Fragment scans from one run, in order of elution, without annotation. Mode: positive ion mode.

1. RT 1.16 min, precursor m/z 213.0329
199.0046=70
182.1030=70
176.0090=390
168.0675=73
153.0944=76
147.0068=144
146.9893=73
146.0079=999
138.0009=108
137.0274=76
137.0018=765
136.0717=65
125.9927=67
117.0062=89
116.0045=185
106.9994=372
97.9948=168
86.0180=84

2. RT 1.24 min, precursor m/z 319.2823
258.9939=82
242.9917=83
241.9914=84
240.9868=449
239.9803=43
209.9749=55
199.0436=41
198.9967=45
195.0468=48
182.9816=43
180.9850=111
164.9771=55
162.9729=999
153.0791=41
149.0541=54
147.9514=46
137.0039=45
116.0075=45

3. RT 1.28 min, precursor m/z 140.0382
131.9953=57
126.0103=134
125.0097=190
120.0026=62
119.0163=74
117.0359=66
117.0131=68
116.0046=798
115.0023=64
110.0085=203
109.9925=62
109.0096=135
107.9977=108
107.0000=999
99.9924=116
98.9926=120
97.9943=466
66.0414=64

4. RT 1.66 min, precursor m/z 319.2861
317.2431=57
317.2095=94
259.0048=56
242.9859=190
241.9997=151
240.9875=706
233.2237=82
230.9291=68
217.1622=63
202.1288=60
199.0037=124
180.9842=400
178.9210=57
164.9707=185
163.9710=130
162.9738=999
144.1177=59
134.9768=77

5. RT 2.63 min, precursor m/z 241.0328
232.0996=67
221.9637=78
220.0322=64
198.9893=93
181.1463=59
180.9846=262
175.0550=72
174.0692=83
169.0860=60
164.9678=146
163.9779=80
162.9737=999
162.1192=73
161.0367=66
154.1208=81
136.1279=69
134.9396=59
133.0911=86

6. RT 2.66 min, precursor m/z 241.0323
226.0827=84
208.9367=92
205.0378=116
203.1078=90
199.0028=86
198.0216=110
185.0018=97
182.9874=112
180.9852=363
173.9907=112
170.9699=116
164.9681=153
163.0508=52
162.9727=999
161.0621=97
150.9485=86
134.9814=84
130.9298=80

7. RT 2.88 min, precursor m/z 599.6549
597.0082=284
558.4939=351
535.9482=270
529.4911=304
528.4980=391
524.7766=277
517.8892=290
500.2821=331
487.4347=567
486.4296=965
461.4181=425
460.4138=405
425.3805=364
347.3001=284
340.9514=344
203.1493=331
185.1090=317
140.1428=999

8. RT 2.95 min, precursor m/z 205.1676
181.9874=93
181.8880=108
181.0170=123
180.9837=119
179.1199=195
178.9774=98
178.1196=999
168.9998=98
165.0346=104
164.9699=119
163.9725=95
162.9743=513
143.0283=121
140.1587=102
133.0454=112
128.9485=104
117.0230=104
115.9664=110

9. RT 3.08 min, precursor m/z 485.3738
470.2869=516
467.3177=208
466.3088=519
448.3101=256
430.2879=221
414.2690=160
413.2655=999
413.1660=208
390.3161=176
374.0919=176
337.2490=343
295.2166=160
263.1245=157
244.1370=163
236.0930=179
175.1173=173
149.1413=183
146.1097=176

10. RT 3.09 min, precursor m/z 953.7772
935.1075=76
906.8423=72
906.5068=86
893.4225=92
889.0802=106
886.9871=69
865.2550=86
850.6497=72
838.1031=63
820.9624=67
761.7686=77
759.3815=97
661.5660=97
627.1226=88
490.3151=86
489.2963=217
488.2961=999
407.2099=79

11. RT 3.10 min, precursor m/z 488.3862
486.2598=138
476.7851=144
471.6808=150
471.2900=351
470.2860=484
466.3316=138
430.2874=164
414.2701=469
413.2635=999
408.0934=164
397.1342=155
396.2671=153
364.6956=179
338.2522=150
229.1585=150
213.1575=141
151.0328=135
135.0795=135

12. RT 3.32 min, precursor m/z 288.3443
286.3077=999
286.1427=417
273.2207=747
268.3081=504
258.8915=436
251.7355=465
250.0174=417
248.9238=485
241.2548=436
231.1396=427
212.2344=446
209.1579=514
209.1119=465
179.9645=485
178.9463=465
175.9987=417
158.1259=417
134.9789=465

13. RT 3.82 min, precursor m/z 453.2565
422.4069=648
406.1755=614
374.0622=859
373.1930=683
372.8741=631
370.9439=719
357.4116=999
356.9604=631
342.2582=736
323.8031=859
320.9130=841
316.1862=614
288.8903=754
258.8896=666
240.9780=631
169.9941=824
112.0911=701

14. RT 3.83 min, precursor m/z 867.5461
816.7631=34
772.9386=46
752.3879=41
729.2850=35
715.0087=34
562.7286=34
538.7845=37
456.1621=58
455.2802=45
455.1662=118
454.1711=434
453.1665=999
437.1959=51
332.0107=48
301.8465=34
248.8811=38
233.1508=32
226.9487=32

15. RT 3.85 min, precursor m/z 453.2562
414.1135=686
412.1965=582
391.2136=671
388.9775=567
379.1822=582
377.0890=552
373.1713=462
372.2055=656
370.0130=880
341.2427=641
295.1497=522
257.2050=656
245.2437=522
134.1077=999

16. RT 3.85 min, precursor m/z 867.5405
456.1646=49
455.1692=110
454.1707=273
453.1670=999
437.1979=48

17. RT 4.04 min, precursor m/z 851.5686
832.6791=78
762.7959=82
753.3621=100
740.7885=102
737.6940=87
735.3288=82
731.8151=108
698.6863=89
695.9489=104
687.4348=89
639.7133=87
634.7408=76
551.2871=87
467.9405=82
453.1495=78
438.1948=277
437.1920=999
284.9760=82

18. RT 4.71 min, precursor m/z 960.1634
906.8737=696
897.3239=651
888.7674=620
888.2929=787
886.3252=560
884.3300=620
869.8399=590
839.7305=545
827.1164=545
813.3091=696
809.2173=802
790.2997=999
692.8217=590
589.7666=802
520.8644=696
435.2757=681
433.0701=560
176.0252=651

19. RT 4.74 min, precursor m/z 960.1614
917.9390=716
916.3181=716
913.3451=700
875.8187=816
840.2327=716
825.2695=733
805.8760=733
802.3271=849
800.2037=849
797.7347=766
773.7055=832
752.6995=783
743.8874=999
736.6224=800
641.0006=716
498.8734=733
305.7042=766
136.0610=733

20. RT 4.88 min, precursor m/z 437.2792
437.2855=731
401.8076=820
376.8491=731
362.6854=803
357.3922=838
350.8957=785
347.1932=749
307.1059=731
301.2102=999
301.1842=945
296.8611=785
279.1256=731
258.9756=695
253.8492=874
226.9428=695
155.0421=803
146.0925=803
142.0516=785

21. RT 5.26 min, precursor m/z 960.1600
913.6780=736
905.1216=666
857.3236=736
848.8040=719
836.9158=894
836.6798=701
836.2540=754
828.3667=789
826.7697=736
804.0658=999
747.6874=824
728.8240=719
635.7184=824
633.6582=701
624.8537=666
544.7658=684
307.1922=807
133.9782=666

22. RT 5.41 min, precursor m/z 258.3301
256.3056=450
256.2691=999
245.8483=439
219.1014=472
215.9847=417
201.8400=395
162.9700=494
133.1025=538
132.9786=439
119.0854=516
94.0431=406

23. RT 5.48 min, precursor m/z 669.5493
660.3929=524
612.3359=536
567.8093=500
542.8934=634
523.8650=670
504.8407=621
443.1642=597
438.8854=487
427.1187=500
407.1883=950
399.9199=670
336.1931=560
326.8931=512
303.1996=536
229.0070=658
226.9530=999
158.9590=512
141.0480=548

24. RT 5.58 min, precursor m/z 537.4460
528.5051=462
509.9933=490
507.4912=500
498.4872=999
455.8731=453
437.1852=386
420.8325=415
386.7858=490
367.3033=424
330.8395=537
328.8844=443
320.2780=415
291.1120=471
275.1990=462
227.1282=386
199.0890=424
141.8903=547
141.0523=490

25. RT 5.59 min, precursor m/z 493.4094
491.4455=754
491.3044=911
466.8610=631
465.9758=911
414.8131=754
381.7426=631
365.1519=683
360.1503=823
360.0521=718
297.7972=631
288.9188=964
271.1514=666
252.9238=999
237.9901=911
223.1099=666
216.9973=683
155.0790=946
140.1416=701

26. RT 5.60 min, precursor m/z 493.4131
468.0648=819
442.2202=688
442.1490=753
421.4688=737
402.8399=720
381.1941=999
371.9199=933
365.2617=753
340.9105=753
292.9171=688
288.9186=819
274.8990=720
225.7715=737
220.9523=753
215.0989=688
180.9325=672
156.0765=819
142.0606=704

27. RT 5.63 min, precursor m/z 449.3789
433.4065=786
431.3089=721
430.1898=803
424.0340=704
421.2360=671
419.7631=835
416.5122=721
406.2202=704
380.0296=786
373.1950=704
358.3734=901
330.2096=671
285.2714=999
285.1270=721
278.1548=950
226.9497=704
220.9335=688
202.8555=704

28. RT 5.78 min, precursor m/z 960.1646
908.2791=581
896.7007=685
894.7118=511
890.9662=488
887.9754=592
886.1916=511
853.4365=488
805.8444=511
792.9055=627
635.2629=488
595.2664=581
546.7982=546
452.8330=476
385.9577=523
240.0867=488
226.9456=999
207.1016=534
199.0605=569

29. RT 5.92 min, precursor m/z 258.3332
256.2996=999
256.2659=191
243.9740=113
239.0144=108
235.1084=110
207.1691=108
200.0664=108
189.1655=115
184.9706=126
174.9277=122
174.1338=129
168.1008=103
163.1485=108
150.8769=129
145.1112=108
133.1055=119
109.0289=110
93.0701=106

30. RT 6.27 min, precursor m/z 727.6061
724.5040=564
683.9545=367
679.4348=376
647.2238=376
640.8665=410
634.8913=410
627.4082=436
590.8128=410
577.2433=367
562.2593=359
479.2637=367
362.9309=478
335.1237=376
315.1916=376
243.2217=367
226.9529=999
200.9485=350
193.0775=427

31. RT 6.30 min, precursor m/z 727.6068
700.8925=675
670.9459=634
666.7712=594
657.3676=621
647.8776=621
636.7583=864
609.7324=661
591.1519=742
566.8883=607
512.7609=742
467.7560=607
452.8324=742
419.1889=607
391.1734=621
321.0154=607
305.1455=621
301.1442=702
226.9510=999

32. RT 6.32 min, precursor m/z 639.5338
553.2955=999
552.2325=400
542.7861=429
514.8272=400
502.8837=419
502.8346=439
498.8821=429
440.0735=520
435.0499=449
414.8828=489
377.7844=419
371.1618=410
364.9207=400
270.9816=579
215.0909=439
169.0896=530
165.0902=459
158.9613=479

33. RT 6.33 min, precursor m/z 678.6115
635.1384=593
614.0054=796
585.2653=643
578.7754=626
555.3651=626
554.7697=660
535.3069=643
464.8734=660
433.8181=711
301.1481=728
289.0927=609
271.1487=711
247.2104=999
230.9167=660
226.9518=694
221.9587=643

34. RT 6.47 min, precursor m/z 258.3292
256.2997=999
256.2607=555
237.0990=481
236.0859=509
202.0695=546
195.1325=462
189.1704=472
187.0274=444
181.0861=462
169.1392=481
168.1392=444
159.1373=546
155.1094=536
147.0733=444
141.0671=564
135.0774=444
133.0890=462
109.0657=472

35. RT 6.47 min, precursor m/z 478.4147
450.2844=365
440.9682=346
438.2288=423
435.2568=394
434.2582=999
431.0964=375
400.9036=384
392.2144=442
392.1794=365
381.2351=346
341.2578=346
301.1729=355
288.1705=404
281.8888=480
267.2025=346
258.1315=432
257.1734=384
247.9436=355

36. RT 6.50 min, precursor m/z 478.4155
462.1923=183
450.2827=483
449.2837=405
436.2769=275
434.2581=999
433.2221=217
420.2585=222
402.9456=179
399.7965=198
396.1764=241
390.1990=193
361.9019=193
342.8583=198
329.1977=198
285.1383=183
226.9491=241
201.7612=193
162.1255=174

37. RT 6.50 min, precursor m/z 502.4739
486.3571=605
485.3444=486
478.0160=412
451.8264=504
443.1516=412
419.1910=495
359.2089=999
301.1830=431
288.9206=412
281.1007=412
240.8760=385
236.1377=385
226.9551=412
222.1458=385
221.1416=477
214.9161=403
177.1066=385
165.0981=532

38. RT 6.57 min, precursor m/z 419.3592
399.7650=539
398.3063=519
390.0500=450
355.9012=607
331.3078=441
323.2127=441
307.9998=441
303.1790=519
301.9123=450
298.7812=529
293.1329=656
288.9192=999
283.2166=529
269.0368=460
214.9162=470
171.0655=519
156.0699=460
66.9076=578

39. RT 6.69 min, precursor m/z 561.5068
519.4867=433
482.7785=415
471.6858=509
471.4395=509
467.8046=433
459.4204=462
356.9453=424
356.6972=509
340.8277=396
289.1913=471
288.9225=999
286.9084=509
270.3130=660
240.1139=396
234.9651=396
158.9615=424
135.0010=405
130.0421=443

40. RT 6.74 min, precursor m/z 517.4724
515.3500=788
510.0091=999
498.4817=768
496.2943=768
494.5225=960
483.3344=922
475.8223=749
450.4155=749
434.2794=711
390.9821=884
390.9113=749
385.2746=922
365.9182=903
363.8582=711
330.9097=730
251.0646=730
234.9287=711
107.9651=749

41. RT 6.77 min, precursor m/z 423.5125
421.1941=375
396.4506=359
367.1642=383
364.1622=320
359.2240=406
356.1908=336
336.9640=312
332.2398=351
327.9091=406
315.2287=383
311.2634=406
310.8950=422
308.9124=336
288.9214=999
242.1754=336
154.1199=312
152.0492=304
140.1425=383

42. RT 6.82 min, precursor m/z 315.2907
313.2107=832
310.8837=732
292.9968=899
292.8708=899
291.9283=683
285.0712=766
284.2755=999
279.9576=732
272.2970=882
270.0721=866
257.1508=949
255.1065=899
249.9211=732
222.9591=815
220.9345=766
187.9181=749
140.0055=783
139.1123=716

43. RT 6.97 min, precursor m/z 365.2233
363.2381=517
363.1935=373
363.1596=313
362.7074=289
322.2605=259
319.9287=271
296.9633=247
289.1361=253
286.3080=999
276.0056=271
270.3133=295
267.8686=271
253.1549=313
226.9493=710
205.1207=307
203.1818=307
179.1041=247
100.0700=259

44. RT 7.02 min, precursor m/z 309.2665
307.1922=613
307.1434=679
278.7160=746
268.1908=573
268.0247=546
267.1914=999
254.0736=626
247.2034=533
229.1175=666
222.1537=480
221.1510=893
217.1378=653
205.1005=520
194.9592=639
178.9468=573
177.0885=546
166.1319=693
98.0086=506

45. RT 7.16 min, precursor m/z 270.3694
268.3087=599
255.2394=676
255.1694=599
244.8694=645
238.7464=645
237.0523=753
222.1393=738
210.9524=707
205.2007=845
191.1885=615
161.0502=615
158.9649=999
156.9655=553
155.1078=953
146.9594=615
146.8533=553
135.0030=845
121.0620=676

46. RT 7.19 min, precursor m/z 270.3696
261.0190=762
244.9191=643
242.9251=779
240.9402=745
228.2314=711
223.2022=593
205.2034=897
202.2216=694
194.9762=999
185.8693=813
173.1655=796
158.9583=559
155.1063=593
149.1285=610
141.1280=813
135.1208=847
132.9279=627

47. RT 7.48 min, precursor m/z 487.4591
487.4527=876
485.2823=999
484.7892=516
483.8828=561
434.7704=584
407.3492=539
406.1735=494
347.8151=584
330.7666=584
328.3897=584
288.9395=595
286.9030=505
253.8420=696
226.9502=775
216.9266=528
207.1000=528
158.8303=516
99.9843=550

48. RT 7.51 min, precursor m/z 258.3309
256.3015=658
256.2671=999
231.0307=595
213.9243=683
209.9040=645
208.1751=632
204.2321=595
203.1445=607
191.0669=695
189.1712=582
175.0843=733
167.1437=658
164.9311=595
161.1330=708
154.9400=556
154.1385=556
97.0985=556
76.0940=620

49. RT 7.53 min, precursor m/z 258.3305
256.2708=999
241.1559=579
240.2699=534
239.1578=443
232.0783=534
223.1332=579
207.1743=477
192.9417=432
188.9851=500
178.9919=511
167.1617=625
162.9722=568
146.0558=477
143.1844=522
139.9835=545
56.9984=545

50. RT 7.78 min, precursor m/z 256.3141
254.2533=579
235.1570=590
232.9258=488
231.9308=533
211.0972=477
211.0452=477
201.1227=454
191.9820=500
189.1638=511
165.1261=442
159.1571=522
147.1189=533
144.1367=999
137.0919=465
132.0258=658
121.0958=431
111.1156=442
91.0533=613

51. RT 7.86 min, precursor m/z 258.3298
256.2640=999
232.9229=60
223.0869=59
219.2077=49
190.1669=48
181.0833=51
170.0070=51
168.9295=55
161.0960=54
157.0831=46
151.1158=84
139.0067=80
133.0108=50
123.1123=49
111.1178=59
102.0907=66
96.0841=56
76.0579=46

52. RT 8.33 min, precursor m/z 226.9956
207.1729=512
204.9678=717
203.1317=538
197.0803=577
189.1617=666
187.9620=666
186.9572=948
185.1276=730
174.9091=563
158.9663=589
157.0933=692
145.9259=999
141.0979=640
141.0081=577
129.9493=563
128.9464=512
97.1031=615
86.0344=589

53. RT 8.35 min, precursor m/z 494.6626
492.5606=318
455.3268=434
424.9010=271
423.8353=310
393.1960=271
376.8497=302
362.9413=341
357.1370=325
323.2232=434
299.2008=318
294.9243=279
288.9243=999
243.2878=372
235.1359=379
226.9539=318
210.2282=372
197.0773=302
158.9630=341

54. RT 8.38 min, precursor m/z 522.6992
521.1523=552
520.5906=565
519.3347=631
476.8295=552
463.2713=631
441.2858=578
434.5114=815
413.2600=999
394.2266=723
336.0109=631
323.8820=578
321.8869=617
297.1943=605
288.9242=657
270.2849=539
227.0932=565
203.9235=552
190.9223=526

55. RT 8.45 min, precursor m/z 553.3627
550.6931=705
545.5457=686
545.0810=764
528.9935=783
524.7369=783
523.7938=783
517.3383=686
493.4356=843
487.7856=783
434.1683=882
420.1660=725
419.2570=862
375.7122=686
356.9200=999
325.2701=686
242.0765=960
192.9075=686
117.0536=882

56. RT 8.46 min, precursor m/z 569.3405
567.3694=412
563.1646=298
546.5220=305
512.5071=420
503.1315=435
433.3313=320
430.9130=305
400.8050=305
386.8157=336
362.9263=580
301.1771=450
294.9367=542
289.0907=313
288.9171=336
228.9476=313
226.9497=999
158.9585=351
90.9797=351

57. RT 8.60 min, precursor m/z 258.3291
256.2687=999
256.1473=339
241.1360=355
238.1790=397
234.9656=339
232.9265=586
217.0160=380
216.9164=413
212.0153=496
207.7749=322
204.1597=330
192.9460=388
189.1616=330
179.9582=363
178.9906=380
116.1082=430
109.1012=677
107.0883=372

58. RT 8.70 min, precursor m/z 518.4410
516.3900=937
516.2477=687
515.3811=921
515.3691=687
498.4957=859
498.3002=703
485.3055=999
474.7943=703
402.7829=671
400.4901=640
395.2116=734
288.9213=640
284.9140=625
244.9173=640
242.9253=671
235.1395=781
226.9527=937
174.0236=718

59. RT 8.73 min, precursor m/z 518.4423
516.3912=641
516.3176=333
515.3943=899
515.3547=549
501.3480=375
498.8029=341
461.2107=350
451.8450=491
410.2170=350
395.2358=608
380.9720=375
338.1453=333
270.3119=999
265.1095=416
254.1389=400
241.8909=333
226.9516=549
153.0844=325

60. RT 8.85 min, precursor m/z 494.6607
481.2941=470
473.1095=370
454.1523=390
425.2833=480
415.2531=390
404.0701=360
403.1822=490
385.0251=430
362.9216=380
288.9194=999
243.2829=270
226.9489=440
220.9320=700
158.9719=560
125.9723=410
90.9758=350

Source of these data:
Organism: Cyanobacteria
Instrument: maXis
Preparation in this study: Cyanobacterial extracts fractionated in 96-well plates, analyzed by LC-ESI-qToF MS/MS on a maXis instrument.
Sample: method: LC-ESI-qToF MS/MS, maXis
Study: Cyanobacteria
